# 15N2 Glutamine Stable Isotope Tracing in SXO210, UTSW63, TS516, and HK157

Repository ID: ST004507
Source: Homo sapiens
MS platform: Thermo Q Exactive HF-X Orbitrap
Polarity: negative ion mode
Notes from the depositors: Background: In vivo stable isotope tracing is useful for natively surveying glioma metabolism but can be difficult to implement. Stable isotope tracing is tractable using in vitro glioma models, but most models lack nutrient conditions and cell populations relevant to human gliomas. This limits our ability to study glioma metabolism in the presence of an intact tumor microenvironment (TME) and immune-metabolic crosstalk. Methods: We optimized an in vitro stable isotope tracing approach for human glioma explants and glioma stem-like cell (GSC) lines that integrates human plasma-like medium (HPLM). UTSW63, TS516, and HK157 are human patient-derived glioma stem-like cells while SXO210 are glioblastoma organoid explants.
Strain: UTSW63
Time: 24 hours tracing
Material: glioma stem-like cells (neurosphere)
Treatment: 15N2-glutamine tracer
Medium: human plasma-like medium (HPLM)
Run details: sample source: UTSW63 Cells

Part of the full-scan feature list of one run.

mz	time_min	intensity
173.045	8.50	1.2e5
182.020	8.50	6.4e4
308.098	8.50	5.1e4
189.059	8.52	5.6e5
129.032	8.52	1.1e5
492.031	8.52	6.0e4
470.049	8.52	4.8e4
170.046	8.54	2.1e5
220.000	8.54	1.1e5
145.063	8.54	9.3e4
213.944	8.54	8.7e4
103.053	8.54	4.0e4
136.999	8.56	6.7e5
300.049	8.56	6.6e5
144.066	8.56	3.7e5
239.016	8.56	3.6e5
145.050	8.56	3.0e5
481.987	8.56	1.9e5
444.031	8.56	1.7e5
217.083	8.56	1.7e5
161.993	8.56	1.5e5
179.014	8.56	1.4e5
176.010	8.56	1.2e5
142.016	8.56	1.2e5
385.015	8.56	1.1e5
400.990	8.56	1.0e5
279.000	8.56	9.7e4
117.055	8.56	6.4e4
243.062	8.56	6.2e4
644.989	8.56	6.1e4
346.976	8.56	5.8e4
315.960	8.56	4.9e4
362.979	8.56	4.9e4
485.988	8.56	4.7e4
323.078	8.56	4.6e4
128.037	8.56	4.6e4
351.057	8.56	4.1e4
295.966	8.57	6.4e5
318.986	8.57	6.0e5
261.072	8.57	5.4e5
301.046	8.57	4.7e5
275.125	8.57	4.5e5
99.045	8.57	2.9e5
291.083	8.57	2.5e5
466.013	8.57	2.3e5
340.997	8.57	2.0e5
258.038	8.57	1.3e5
219.978	8.57	1.1e5
260.088	8.57	1.0e5
351.099	8.57	9.9e4
399.940	8.57	8.5e4
257.114	8.57	8.4e4
224.989	8.57	7.6e4
355.933	8.57	7.6e4
161.007	8.57	7.5e4
141.009	8.57	7.1e4
460.006	8.57	7.0e4
380.990	8.57	6.8e4
168.031	8.57	6.6e4
342.996	8.57	6.5e4
223.994	8.57	6.2e4
289.964	8.57	6.0e4
296.966	8.57	5.8e4
366.993	8.57	5.8e4
444.971	8.57	5.6e4
629.015	8.57	5.0e4
497.962	8.57	4.3e4
237.091	8.57	4.0e4
185.154	8.57	3.9e4
222.015	8.59	7.7e5
179.056	8.59	6.3e5
197.970	8.59	3.4e5
265.019	8.59	1.7e5
333.971	8.59	1.7e5
320.075	8.59	1.4e5
241.960	8.59	1.2e5
243.996	8.59	9.4e4
362.951	8.59	8.4e4
321.962	8.59	7.8e4
261.996	8.59	6.3e4
96.977	8.59	6.3e4
603.111	8.59	5.7e4
325.069	8.59	5.2e4
360.971	8.59	4.7e4
367.052	8.59	4.4e4
373.944	8.59	3.9e4
237.988	8.61	2.2e5
98.025	8.61	1.6e5
237.055	8.61	1.4e5
326.000	8.61	1.2e5
233.078	8.61	1.1e5
161.048	8.61	8.5e4
161.083	8.61	7.1e4
403.911	8.61	4.6e4
173.056	8.61	4.5e4
491.060	8.61	4.0e4
363.913	8.61	4.0e4
253.050	8.63	6.3e5
254.047	8.63	2.1e5
199.967	8.63	1.1e5
259.970	8.63	7.1e4
182.020	8.63	6.7e4
275.032	8.63	5.3e4
341.973	8.65	1.4e5
164.979	8.65	1.1e5
92.928	8.65	9.7e4
144.975	8.65	5.3e4
317.929	8.65	5.0e4
309.170	8.65	4.7e4
133.004	8.65	4.6e4
204.970	8.65	4.5e4
332.974	8.65	4.1e4
134.047	8.67	2.2e5
128.010	8.67	1.8e5
122.033	8.67	1.3e5
175.025	8.67	1.3e5
102.064	8.67	1.2e5
341.999	8.67	1.1e5
357.948	8.67	7.6e4
137.018	8.67	7.0e4
159.066	8.67	4.7e4
110.940	8.67	4.4e4
157.006	8.67	4.3e4
361.007	8.69	6.6e5
282.033	8.69	3.5e5
344.998	8.69	1.7e5
120.038	8.69	1.7e5
221.012	8.69	1.6e5
242.051	8.69	1.3e5
205.052	8.69	1.1e5
137.996	8.69	1.1e5
316.038	8.69	1.0e5
116.928	8.69	9.1e4
246.981	8.69	6.8e4
274.104	8.69	5.5e4
478.042	8.69	5.4e4
438.984	8.69	4.9e4
207.044	8.69	4.5e4
171.006	8.71	3.7e5
261.059	8.71	2.8e5
125.024	8.71	2.6e5
183.016	8.71	2.3e5
360.010	8.71	2.1e5
99.009	8.71	1.6e5
85.999	8.71	6.1e4
148.015	8.71	5.7e4
97.029	8.71	4.9e4
406.038	8.71	4.3e4
73.041	8.71	3.9e4
87.009	8.73	5.9e5
366.108	8.73	3.6e5
175.080	8.73	2.7e5
175.032	8.73	1.4e5
271.051	8.73	1.3e5
293.999	8.73	1.1e5
278.025	8.73	1.0e5
284.029	8.73	8.3e4
322.058	8.73	7.5e4
159.030	8.73	7.2e4
126.019	8.73	5.8e4
337.023	8.73	5.1e4
78.761	8.73	4.6e4
114.019	8.75	7.2e5
141.019	8.75	1.0e5
428.047	8.75	9.5e4
199.170	8.75	8.4e4
168.975	8.75	7.9e4
197.019	8.75	7.0e4
337.041	8.75	6.5e4
345.961	8.75	5.5e4
362.090	8.75	5.3e4
157.050	8.75	5.3e4
266.088	8.75	4.8e4
261.036	8.75	4.4e4
164.010	8.77	8.1e5
174.037	8.77	8.0e5
174.034	8.77	7.8e5
174.036	8.77	7.6e5
131.048	8.77	6.4e5
156.030	8.77	5.3e5
115.003	8.77	4.8e5
112.040	8.77	4.1e5
261.109	8.77	3.2e5
196.022	8.77	2.7e5
224.828	8.77	2.0e5
89.037	8.77	1.9e5
412.073	8.77	1.7e5
259.022	8.77	1.6e5
115.016	8.77	1.4e5
314.939	8.77	1.3e5
122.024	8.77	1.2e5
373.029	8.77	1.0e5
137.003	8.77	9.6e4
211.996	8.77	9.1e4
275.989	8.77	8.5e4
398.077	8.77	8.5e4
138.019	8.77	8.4e4
113.037	8.77	8.2e4
315.981	8.77	7.1e4
331.955	8.77	6.0e4
